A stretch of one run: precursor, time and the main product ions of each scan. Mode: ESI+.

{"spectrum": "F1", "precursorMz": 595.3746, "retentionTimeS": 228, "mz_values": [124.0755,166.0824,180.1019,181.1049,301.1588,303.1719,304.1739,305.1859,345.1797,470.2612], "intensity_values": [4,2,100,13,6,16,3,3,7,7]}

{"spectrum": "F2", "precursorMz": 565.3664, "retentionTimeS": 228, "mz_values": [122.0982,123.0982,150.0921,180.1028,181.1045,273.1611,275.1749,291.1707,292.1696,563.3766], "intensity_values": [30,18,17,49,15,29,20,100,20,16]}

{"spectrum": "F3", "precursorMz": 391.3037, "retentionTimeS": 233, "mz_values": [145.1011,147.1172,161.1330,199.1485,201.1637,213.1645,215.1801,309.2564,327.2671,355.2641], "intensity_values": [17,23,18,19,26,20,100,26,43,28]}

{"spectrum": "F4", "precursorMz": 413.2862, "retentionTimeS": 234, "mz_values": [133.0964,145.1000,147.1185,161.1337,213.1684,215.1782,229.1554,255.2156,271.2282,339.2708], "intensity_values": [41,53,83,100,59,56,53,55,52,56]}

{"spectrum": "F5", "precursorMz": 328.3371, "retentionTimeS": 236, "mz_values": [123.0415,170.1517,175.0386,186.1529,186.2211,187.2198,188.1641,195.0967,213.0506,295.1708], "intensity_values": [32,24,66,17,100,22,49,16,30,18]}

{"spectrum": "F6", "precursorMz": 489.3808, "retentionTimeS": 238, "mz_values": [161.1311,175.1475,177.1615,187.1476,189.1640,201.1630,203.1777,205.1594,219.1743,407.3314], "intensity_values": [25,22,31,35,64,61,21,100,41,38]}

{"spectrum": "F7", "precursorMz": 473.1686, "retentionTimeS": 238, "mz_values": [133.1030,145.0999,175.1494,177.1644,185.1294,187.1429,201.1629,205.1578,219.1754,361.1382], "intensity_values": [62,37,38,100,33,42,87,99,36,44]}

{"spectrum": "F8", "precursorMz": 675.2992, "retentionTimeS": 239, "mz_values": [497.1784,555.1869,617.2325,643.2428,644.2491,645.2408,646.2452,660.2446,661.2475,662.2620], "intensity_values": [14,20,15,32,33,31,17,100,63,29]}

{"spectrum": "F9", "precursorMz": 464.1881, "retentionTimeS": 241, "mz_values": [161.1071,201.0884,254.1096,256.1244,269.1353,270.1417,282.1396,296.1532,297.1629,386.1903], "intensity_values": [27,24,28,31,24,100,33,47,57,39]}

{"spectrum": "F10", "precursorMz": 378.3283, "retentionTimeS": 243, "mz_values": [95.0607,109.0758,137.0629,305.2954,306.3008,332.3062,333.3077,334.3226,335.3245,339.2199], "intensity_values": [6,4,5,100,21,48,7,17,4,4]}

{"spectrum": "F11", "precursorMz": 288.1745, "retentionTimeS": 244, "mz_values": [105.0721,131.0497,135.0176,135.0436,136.0485,138.0537,138.0904,139.0927,153.1126,173.1294], "intensity_values": [3,3,3,100,14,3,26,3,7,3]}

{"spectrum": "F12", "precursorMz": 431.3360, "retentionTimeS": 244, "mz_values": [107.0868,131.0860,133.0652,134.0704,147.1174,197.1293,253.1941,255.2091,271.2009,395.2954], "intensity_values": [8,7,100,7,9,7,16,10,11,9]}

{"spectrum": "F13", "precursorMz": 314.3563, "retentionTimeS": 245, "mz_values": [109.1016,141.0772,161.1043,169.0660,174.1858,179.0684,186.2188,187.2287,213.1644,228.1431], "intensity_values": [32,32,25,35,85,46,100,54,25,25]}

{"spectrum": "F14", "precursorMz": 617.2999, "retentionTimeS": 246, "mz_values": [121.0988,283.0211,309.1075,335.2560,336.2627,455.9879,457.9938,477.9883,540.0031,558.0128], "intensity_values": [8,100,5,32,5,8,9,21,29,10]}

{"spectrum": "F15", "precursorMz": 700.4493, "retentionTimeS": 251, "mz_values": [183.1160,281.1115,283.1005,308.1252,309.1344,398.2397,399.2399,415.2851,416.2840,700.4539], "intensity_values": [5,5,6,100,16,13,5,23,6,5]}

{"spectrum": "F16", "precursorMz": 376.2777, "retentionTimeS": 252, "mz_values": [208.1452,209.1287,210.1154,218.1281,275.1754,292.2028,293.1884,302.1868,303.1901,357.2799], "intensity_values": [19,70,11,31,38,99,57,100,20,9]}

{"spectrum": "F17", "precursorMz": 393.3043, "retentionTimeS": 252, "mz_values": [209.1297,292.2036,293.1882,294.1912,302.1855,303.1918,358.2498,376.2604,377.2636,378.2698], "intensity_values": [8,13,11,3,19,4,3,100,18,3]}

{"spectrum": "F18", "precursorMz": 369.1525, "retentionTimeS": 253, "mz_values": [117.0325,137.0584,145.0284,149.0574,161.0609,177.0543,178.0597,225.0908,253.0865,285.1141], "intensity_values": [11,7,73,10,14,100,10,11,25,17]}

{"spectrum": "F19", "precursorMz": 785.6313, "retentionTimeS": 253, "mz_values": [247.1702,321.2602,339.2678,340.2690,357.2791,358.2824,375.2888,391.1104,398.2431,415.2856], "intensity_values": [4,4,20,5,100,21,9,7,5,6]}

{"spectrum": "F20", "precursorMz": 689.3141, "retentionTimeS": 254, "mz_values": [207.0625,497.1955,539.9967,555.1856,573.1912,602.0129,658.2602,674.2570,675.2657,676.2569], "intensity_values": [20,21,24,32,32,43,22,100,51,39]}

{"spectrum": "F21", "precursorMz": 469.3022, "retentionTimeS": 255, "mz_values": [93.0690,95.0859,97.0271,107.0859,109.1009,121.1006,133.0994,135.1159,215.1790,307.2275], "intensity_values": [23,39,27,33,26,48,25,22,29,100]}

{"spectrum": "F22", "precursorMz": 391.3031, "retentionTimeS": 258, "mz_values": [145.1008,149.1319,199.1478,201.1634,213.1639,215.1797,309.2580,310.2618,337.2531,355.2634], "intensity_values": [71,25,33,24,26,27,100,23,22,41]}

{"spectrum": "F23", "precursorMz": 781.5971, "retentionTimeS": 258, "mz_values": [215.1816,309.2575,310.2613,337.2523,355.2631,356.2662,373.2742,374.2784,391.2858,392.2845], "intensity_values": [7,70,15,24,95,23,100,23,30,10]}

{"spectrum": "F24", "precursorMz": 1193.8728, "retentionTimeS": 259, "mz_values": [99.0442,143.0681,155.0745,205.1078,214.1190,409.1783,413.2646,414.2706,431.2809,803.5436], "intensity_values": [6,7,10,6,6,6,100,28,8,11]}

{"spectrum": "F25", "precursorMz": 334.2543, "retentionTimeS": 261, "mz_values": [86.0951,107.0834,112.0738,123.0424,124.0472,137.0647,213.1278,224.2029,314.2294,316.2283], "intensity_values": [60,12,15,100,9,9,8,15,8,9]}

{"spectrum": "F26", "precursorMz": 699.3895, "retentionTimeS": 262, "mz_values": [107.0846,277.1351,347.0945,358.1647,358.6659,365.1061,421.1354,537.3047,538.3054,539.3148], "intensity_values": [5,6,7,32,17,8,7,100,27,6]}

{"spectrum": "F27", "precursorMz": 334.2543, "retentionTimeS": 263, "mz_values": [86.0928,95.0845,107.0470,112.0750,123.0429,149.0590,156.1351,163.0775,224.2020,316.2278], "intensity_values": [25,7,9,12,100,11,8,9,17,7]}

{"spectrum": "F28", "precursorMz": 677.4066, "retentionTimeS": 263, "mz_values": [121.1012,135.1167,149.1325,173.1311,187.1478,243.2112,261.2214,262.2251,335.2578,353.2691], "intensity_values": [10,9,11,12,9,25,100,19,25,18]}

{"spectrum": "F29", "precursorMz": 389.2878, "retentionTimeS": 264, "mz_values": [145.1011,147.1167,199.1486,211.1483,213.1641,307.2415,325.2524,326.2567,335.2373,353.2477], "intensity_values": [48,92,41,27,34,30,100,23,23,28]}

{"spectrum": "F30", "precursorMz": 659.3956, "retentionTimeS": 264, "mz_values": [85.0273,91.0567,97.0250,127.0403,145.0494,149.1313,261.2202,262.2277,335.2596,336.2635], "intensity_values": [10,14,11,20,24,18,32,14,100,33]}

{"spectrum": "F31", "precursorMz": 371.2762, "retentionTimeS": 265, "mz_values": [145.1009,147.1175,157.1013,197.1320,199.1481,211.2069,213.1594,268.2635,269.2670,325.2517], "intensity_values": [7,11,3,3,5,5,3,100,17,7]}

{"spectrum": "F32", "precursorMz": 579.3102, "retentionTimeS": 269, "mz_values": [149.1315,161.1340,163.1479,173.1321,187.1464,243.2110,261.2221,262.2253,335.2580,353.2688], "intensity_values": [11,8,9,14,8,31,100,22,13,22]}

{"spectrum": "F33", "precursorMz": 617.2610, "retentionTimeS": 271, "mz_values": [201.0074,264.9677,282.9812,300.9906,317.1739,335.1924,357.0152,375.0269,391.2116,540.0081], "intensity_values": [29,32,52,100,28,50,18,16,23,45]}

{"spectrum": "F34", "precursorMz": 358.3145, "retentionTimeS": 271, "mz_values": [85.0275,93.0722,119.0878,144.1064,161.1232,186.2247,197.1908,216.1956,299.2199,356.3539], "intensity_values": [19,7,9,6,6,7,9,28,6,100]}

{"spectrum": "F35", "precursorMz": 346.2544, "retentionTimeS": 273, "mz_values": [107.0477,121.0995,123.0440,124.0476,133.1004,135.1179,149.0611,163.0752,175.0753,189.0919], "intensity_values": [6,6,100,9,6,6,11,19,5,6]}

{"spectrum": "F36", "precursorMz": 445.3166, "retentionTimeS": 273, "mz_values": [165.1271,173.0959,227.1441,265.1578,301.1792,311.1987,331.2271,409.2747,427.2830,428.2874], "intensity_values": [23,24,32,25,28,24,31,45,100,29]}

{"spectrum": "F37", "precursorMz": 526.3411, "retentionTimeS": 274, "mz_values": [145.1010,147.1150,149.1322,199.1480,201.1643,215.1798,309.2570,310.2621,337.2519,355.2611], "intensity_values": [39,12,17,11,14,15,100,30,25,41]}

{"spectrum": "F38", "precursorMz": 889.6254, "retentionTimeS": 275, "mz_values": [173.0876,331.2256,332.2420,427.2901,429.3011,445.2960,446.2926,447.3229,501.3469,887.4800], "intensity_values": [4,34,6,16,6,100,36,10,4,4]}

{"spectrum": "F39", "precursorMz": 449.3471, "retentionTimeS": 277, "mz_values": [132.0113,145.1015,157.1018,159.1176,189.1649,251.1783,269.1893,287.2018,413.3036,414.3067], "intensity_values": [58,27,24,33,40,29,33,92,100,36]}

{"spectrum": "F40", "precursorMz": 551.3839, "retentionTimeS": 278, "mz_values": [136.1114,165.0988,180.1016,181.1076,237.2202,259.1798,260.1800,300.1858,301.1949,426.2833], "intensity_values": [45,6,100,8,6,30,6,5,11,7]}

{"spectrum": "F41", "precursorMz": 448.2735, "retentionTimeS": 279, "mz_values": [105.0690,132.0099,145.1006,157.1018,159.1159,189.1645,287.2039,388.2316,402.2488,413.3052], "intensity_values": [18,100,24,16,28,21,25,29,24,31]}

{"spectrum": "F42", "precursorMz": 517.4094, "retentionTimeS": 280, "mz_values": [104.1032,184.0737,264.2680,311.2631,312.2520,450.2613,485.3642,487.3783,488.3751,515.3718], "intensity_values": [10,100,7,13,4,7,5,55,18,24]}

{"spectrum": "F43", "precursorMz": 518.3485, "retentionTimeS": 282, "mz_values": [86.0958,104.1060,125.0005,184.0730,185.0774,500.3154], "intensity_values": [4,14,4,100,6,3]}

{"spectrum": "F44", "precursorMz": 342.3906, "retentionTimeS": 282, "mz_values": [81.0693,157.0595,184.2066,186.2208,200.1998,202.2139,231.0992,240.2326,270.1291], "intensity_values": [12,9,26,100,24,71,9,8,8]}

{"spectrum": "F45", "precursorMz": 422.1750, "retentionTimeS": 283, "mz_values": [201.0826,242.1083,256.1247,270.1405,271.1438,284.1565,285.1578,342.1607,343.1673,344.1777], "intensity_values": [5,7,9,100,18,25,6,9,4,11]}

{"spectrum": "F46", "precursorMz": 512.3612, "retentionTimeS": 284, "mz_values": [104.1060,124.9974,144.0795,165.0955,167.0901,181.0300,184.0737,185.0770,259.1600,485.3445], "intensity_values": [34,7,12,3,3,6,100,11,3,3]}

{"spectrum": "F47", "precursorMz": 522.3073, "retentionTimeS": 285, "mz_values": [109.1011,141.0636,165.0903,252.2688,264.2645,265.2724,337.2739,338.2725,503.2904,519.3474], "intensity_values": [10,19,15,14,24,8,100,24,7,10]}

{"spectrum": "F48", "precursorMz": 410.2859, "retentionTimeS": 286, "mz_values": [135.0807,155.0150,178.0917,201.1223,238.2511,239.2546,247.1658,256.2656,336.2229,339.2230], "intensity_values": [6,6,7,6,100,13,6,26,5,14]}

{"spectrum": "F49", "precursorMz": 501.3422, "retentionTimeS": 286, "mz_values": [100.0534,104.1038,187.0409,203.1086,251.1013,338.2773,351.2491,484.3795,498.3255,499.3068], "intensity_values": [40,44,41,66,47,67,100,46,51,93]}

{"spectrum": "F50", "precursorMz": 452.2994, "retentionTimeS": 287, "mz_values": [111.0803,135.1163,137.0624,177.0907,184.0750,280.2648,311.2573,312.2607,357.2825,358.2840], "intensity_values": [9,13,8,13,8,18,100,20,34,12]}

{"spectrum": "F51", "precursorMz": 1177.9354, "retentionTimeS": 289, "mz_values": [339.2681,357.2785,358.2819,359.2856,375.2893,376.2927,767.5800,785.5905,786.5930], "intensity_values": [6,100,24,3,16,4,2,10,5]}

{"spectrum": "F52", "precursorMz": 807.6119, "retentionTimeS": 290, "mz_values": [357.2803,413.2674,414.2696,415.2823,416.2848,417.2876,433.2917,434.2956], "intensity_values": [3,23,7,100,25,4,12,4]}

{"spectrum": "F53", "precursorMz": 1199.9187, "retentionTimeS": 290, "mz_values": [413.2670,414.2693,415.2822,416.2853,417.2874,433.2929,434.2947,807.5715,808.5807], "intensity_values": [13,5,100,24,5,13,3,7,4]}

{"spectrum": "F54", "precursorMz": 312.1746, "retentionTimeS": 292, "mz_values": [103.0538,131.0492,141.0694,142.0720,169.0648,170.0681,197.0604,199.0753,227.0704,228.0731], "intensity_values": [5,10,78,6,100,11,31,21,41,7]}

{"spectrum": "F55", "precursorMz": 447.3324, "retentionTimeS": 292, "mz_values": [133.1017,145.1001,159.1171,173.1338,185.1336,187.1473,297.2221,315.2325,411.2873,429.2996], "intensity_values": [27,28,30,34,34,36,49,100,69,55]}

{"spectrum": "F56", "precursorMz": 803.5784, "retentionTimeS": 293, "mz_values": [119.0500,206.1259,240.9205,299.2558,395.2840,413.2654,414.2694,415.2790,440.2704,441.2813], "intensity_values": [3,4,4,10,3,100,20,7,5,7]}

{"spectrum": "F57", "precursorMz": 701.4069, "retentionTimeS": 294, "mz_values": [295.2066,347.1002,377.2679,393.2649,421.1208,435.1698,539.3179,540.3162,622.0307,699.4122], "intensity_values": [8,14,9,8,8,8,100,24,12,9]}

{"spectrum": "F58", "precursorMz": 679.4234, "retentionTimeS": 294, "mz_values": [95.0854,109.1002,163.1485,175.1453,245.2257,246.2273,263.2383,264.2432,337.2757,338.2770], "intensity_values": [14,20,16,20,77,16,100,20,70,18]}

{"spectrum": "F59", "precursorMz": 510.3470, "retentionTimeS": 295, "mz_values": [137.1072,185.1332,201.1629,215.1804,229.1607,321.2594,339.2682,340.2700,475.3666,476.3707], "intensity_values": [100,13,14,17,10,27,26,10,46,12]}

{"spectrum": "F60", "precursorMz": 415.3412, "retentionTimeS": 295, "mz_values": [145.1011,147.1172,159.1158,187.1489,199.1499,213.1623,215.1809,227.1793,397.3102,398.3123], "intensity_values": [23,32,37,22,24,45,31,25,100,36]}

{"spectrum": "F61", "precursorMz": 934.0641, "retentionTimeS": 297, "mz_values": [171.1132,187.1080,274.0876,343.1436,371.1392,456.2328,484.2223,485.2253,597.3071,737.3669], "intensity_values": [21,100,14,16,87,25,93,31,39,14]}

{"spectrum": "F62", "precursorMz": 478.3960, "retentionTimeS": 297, "mz_values": [104.1067,132.1013,149.0941,161.1290,165.0907,189.1286,191.1070,205.1208,205.1511,211.0924], "intensity_values": [100,18,30,11,19,10,6,32,7,6]}

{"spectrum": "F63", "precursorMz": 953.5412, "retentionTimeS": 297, "mz_values": [155.0683,211.1457,274.0879,334.1402,335.1476,371.1395,372.1405,375.1697,484.2272,493.2309], "intensity_values": [11,10,16,100,35,25,9,12,10,9]}

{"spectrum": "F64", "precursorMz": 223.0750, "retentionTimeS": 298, "mz_values": [118.0430,155.9727,169.0332,191.0017,192.0038,193.0015,207.0318,208.0346,209.0149,214.9796], "intensity_values": [14,16,44,75,16,15,100,19,68,19]}

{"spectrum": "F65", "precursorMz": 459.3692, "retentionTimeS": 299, "mz_values": [177.1648,189.1626,195.0022,205.1545,219.1736,299.2604,308.9457,401.2046,419.2179,435.1846], "intensity_values": [51,15,18,14,15,33,13,18,100,17]}

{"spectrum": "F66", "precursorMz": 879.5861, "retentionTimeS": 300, "mz_values": [216.0645,268.2661,299.2580,300.2612,301.2673,379.2245,422.2660,423.2678,440.2767,441.2778], "intensity_values": [7,6,100,20,3,9,23,4,61,13]}

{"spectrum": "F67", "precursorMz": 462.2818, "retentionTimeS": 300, "mz_values": [151.0728,191.1061,195.0024,299.2581,300.2607,308.9444,401.2077,419.2163,420.2239,435.1859], "intensity_values": [7,7,17,68,13,8,19,100,18,9]}

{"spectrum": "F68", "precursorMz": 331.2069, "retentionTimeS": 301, "mz_values": [173.0601,191.1062,197.0974,215.1062,216.1106,225.1276,229.1212,243.1372,267.1736,285.1848], "intensity_values": [27,29,29,100,18,36,15,33,32,45]}

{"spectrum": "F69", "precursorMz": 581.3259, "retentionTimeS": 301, "mz_values": [95.0844,109.0984,135.1158,147.1147,161.1301,175.1474,245.2263,263.2375,264.2377,337.2734], "intensity_values": [23,16,14,19,19,16,74,100,30,43]}

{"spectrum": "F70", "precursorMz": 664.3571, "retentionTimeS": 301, "mz_values": [267.1739,285.1840,286.1873,303.1957,331.1922,332.1895,334.1407,335.1463,337.2351,353.1730], "intensity_values": [10,56,20,13,29,12,100,18,22,16]}

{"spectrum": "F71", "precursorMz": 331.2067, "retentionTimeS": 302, "mz_values": [173.0594,191.1070,197.0963,215.1069,216.1098,225.1276,229.1227,243.1384,267.1744,285.1855], "intensity_values": [25,28,23,100,14,32,15,23,30,39]}

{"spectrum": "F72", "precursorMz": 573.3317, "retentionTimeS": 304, "mz_values": [98.9839,155.0097,173.0205,239.2375,261.0362,313.2742,314.2766,315.2800], "intensity_values": [8,14,4,5,3,100,20,2]}

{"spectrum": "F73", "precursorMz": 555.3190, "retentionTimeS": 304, "mz_values": [98.9824,109.0976,155.0108,178.0849,184.0728,237.1077,239.2360,313.2729,314.2756,553.3228], "intensity_values": [9,6,100,3,4,3,11,26,8,3]}

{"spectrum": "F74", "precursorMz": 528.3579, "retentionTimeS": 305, "mz_values": [161.1322,201.1642,211.1487,215.1801,229.1592,236.0921,321.2578,339.2686,492.3115,493.3151], "intensity_values": [13,14,12,25,19,39,25,53,100,30]}

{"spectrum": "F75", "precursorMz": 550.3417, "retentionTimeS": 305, "mz_values": [133.1019,135.1192,184.0749,339.2766,492.3165,514.2955,532.3028,533.3092,548.2775,548.3593], "intensity_values": [6,6,9,6,6,12,100,39,10,6]}

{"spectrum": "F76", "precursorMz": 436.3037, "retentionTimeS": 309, "mz_values": [95.0828,110.0970,135.1175,147.1170,264.2683,265.2696,282.2784,351.1780,362.2451,418.2696], "intensity_values": [5,9,6,6,100,23,43,7,13,8]}

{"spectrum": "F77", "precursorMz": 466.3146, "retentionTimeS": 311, "mz_values": [98.9826,107.0854,111.1199,121.1002,151.0748,155.0116,191.1066,311.2542,325.2732,326.2742], "intensity_values": [9,9,7,9,27,33,10,11,100,20]}

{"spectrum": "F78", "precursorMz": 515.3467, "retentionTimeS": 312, "mz_values": [109.1017,121.1001,135.1159,149.1342,159.1167,173.1334,243.2097,261.2207,262.2257,335.2574], "intensity_values": [24,25,34,21,22,26,20,100,18,25]}

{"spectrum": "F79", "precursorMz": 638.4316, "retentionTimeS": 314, "mz_values": [91.0399,109.1026,134.0592,135.0593,152.0711,223.1710,300.9926,313.2715,314.2763,469.3263], "intensity_values": [7,7,100,6,68,9,6,28,6,7]}

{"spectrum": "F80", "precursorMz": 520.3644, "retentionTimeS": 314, "mz_values": [86.0957,104.1062,124.9990,184.0732,185.0765,258.1109,337.2741,502.3296], "intensity_values": [2,15,6,100,5,2,3,4]}

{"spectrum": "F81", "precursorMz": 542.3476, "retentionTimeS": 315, "mz_values": [104.1063,146.9813,184.0734,337.2069,337.2744,338.2768,439.2199,483.2480,484.2516,485.2558], "intensity_values": [33,23,20,3,14,4,3,100,23,4]}

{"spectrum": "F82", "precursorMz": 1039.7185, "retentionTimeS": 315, "mz_values": [104.1063,184.0736,502.3307,520.3398,521.3444,522.3462,542.3206], "intensity_values": [11,24,5,100,25,4,3]}

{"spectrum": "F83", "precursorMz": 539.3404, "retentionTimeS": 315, "mz_values": [104.1067,146.9812,184.0729,337.2052,337.2735,439.2191,473.1982,483.2482,484.2523,502.3308], "intensity_values": [41,19,7,4,18,4,7,100,6,8]}

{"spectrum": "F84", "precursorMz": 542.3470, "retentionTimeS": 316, "mz_values": [86.0962,104.1063,124.9992,146.9815,184.0733,185.0763,337.2762,483.2491,484.2533,526.3295], "intensity_values": [3,28,5,10,100,4,6,40,11,3]}

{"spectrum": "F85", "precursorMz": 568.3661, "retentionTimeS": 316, "mz_values": [104.1061,124.9994,146.9817,184.0732,185.0769,507.2475,508.2522,550.3324], "intensity_values": [23,4,5,100,7,17,7,3]}

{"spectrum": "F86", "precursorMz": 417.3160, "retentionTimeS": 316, "mz_values": [106.0496,116.0346,135.1179,145.0607,163.0745,219.2101,237.2216,238.2257,266.2490,312.2515], "intensity_values": [43,31,11,100,19,29,60,12,38,13]}

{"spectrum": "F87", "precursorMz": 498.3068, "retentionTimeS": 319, "mz_values": [98.9821,144.0780,155.0095,173.0211,184.0750,313.2728,314.2777,325.2727,326.2682,337.2690], "intensity_values": [7,8,11,8,20,100,17,11,13,10]}

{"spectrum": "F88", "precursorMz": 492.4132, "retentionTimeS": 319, "mz_values": [104.1064,109.0967,132.1004,133.1028,149.1277,165.0901,179.0672,184.0728,189.1306,333.7199], "intensity_values": [100,6,44,6,6,10,9,14,6,6]}

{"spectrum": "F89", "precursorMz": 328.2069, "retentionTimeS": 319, "mz_values": [103.0538,131.0491,132.0373,132.0536,135.0471,152.1077,155.0845,161.0592,167.1291,199.1163], "intensity_values": [43,100,8,12,7,7,5,28,5,5]}

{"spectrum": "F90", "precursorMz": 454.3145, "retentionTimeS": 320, "mz_values": [98.9835,109.0994,135.0804,155.0098,175.1105,239.2377,257.2472,282.2791,313.2735,314.2764], "intensity_values": [11,7,3,25,4,4,8,8,100,19]}

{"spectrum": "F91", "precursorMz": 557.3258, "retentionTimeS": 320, "mz_values": [95.0851,109.1006,123.1162,191.0015,221.2267,239.2372,240.2404,257.2457,313.2738,314.2762], "intensity_values": [7,10,7,6,5,53,11,12,100,18]}

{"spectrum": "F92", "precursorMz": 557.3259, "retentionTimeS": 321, "mz_values": [95.0846,109.1002,123.1162,191.0009,221.2265,239.2373,240.2397,257.2481,313.2738,314.2772], "intensity_values": [10,11,7,5,6,61,10,15,100,23]}

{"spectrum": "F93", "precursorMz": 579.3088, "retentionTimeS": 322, "mz_values": [149.0220,155.0109,212.9857,230.9951,249.0045,341.0522,353.2667,354.2688,395.2752,481.3148], "intensity_values": [3,7,6,13,12,6,100,19,5,5]}

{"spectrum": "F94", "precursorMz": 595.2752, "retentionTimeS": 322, "mz_values": [201.0095,219.0182,264.9694,282.9807,300.9893,313.2024,331.2138,375.0265,387.2396,535.2220], "intensity_values": [25,17,26,88,100,22,74,21,16,16]}

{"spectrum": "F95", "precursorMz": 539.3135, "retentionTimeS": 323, "mz_values": [109.0274,111.0426,127.0387,132.9964,151.0062,172.9848,191.0001,239.2398,313.2761,537.3021], "intensity_values": [5,5,5,8,5,3,12,5,6,100]}

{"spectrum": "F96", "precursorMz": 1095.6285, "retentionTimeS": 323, "mz_values": [191.0003,209.0134,239.2381,240.2404,313.2753,537.3051,538.3067,539.2888,540.2921,541.2925], "intensity_values": [5,4,24,8,11,29,10,100,27,7]}

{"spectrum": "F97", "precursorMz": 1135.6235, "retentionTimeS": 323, "mz_values": [249.0022,313.2698,341.0576,353.2662,354.2711,539.2865,561.2685,579.2806,580.2852,581.2913], "intensity_values": [5,5,7,100,18,10,4,100,28,8]}

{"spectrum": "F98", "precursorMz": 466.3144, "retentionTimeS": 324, "mz_values": [109.1012,135.1194,151.0754,155.0094,191.1064,205.1217,275.1551,294.2793,325.2731,326.2771], "intensity_values": [7,5,29,6,6,7,7,17,100,26]}

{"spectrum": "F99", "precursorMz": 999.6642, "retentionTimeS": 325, "mz_values": [187.1477,201.1632,203.1803,235.1331,391.3003,419.2945,437.3055,438.3069,455.3143,481.2989], "intensity_values": [40,45,28,67,38,30,100,31,34,32]}

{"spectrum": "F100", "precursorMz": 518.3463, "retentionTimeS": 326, "mz_values": [104.1061,124.9973,146.9821,184.0733,185.0777,257.2437,313.2750,314.2758,459.2477,460.2512], "intensity_values": [14,4,35,100,5,4,45,7,22,5]}

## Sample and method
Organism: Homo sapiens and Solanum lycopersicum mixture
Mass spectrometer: maXis
Material: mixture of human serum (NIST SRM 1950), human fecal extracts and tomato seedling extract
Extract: 70/30 methanol/water, SPE Oasis HLB
Serum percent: 20
Dataset: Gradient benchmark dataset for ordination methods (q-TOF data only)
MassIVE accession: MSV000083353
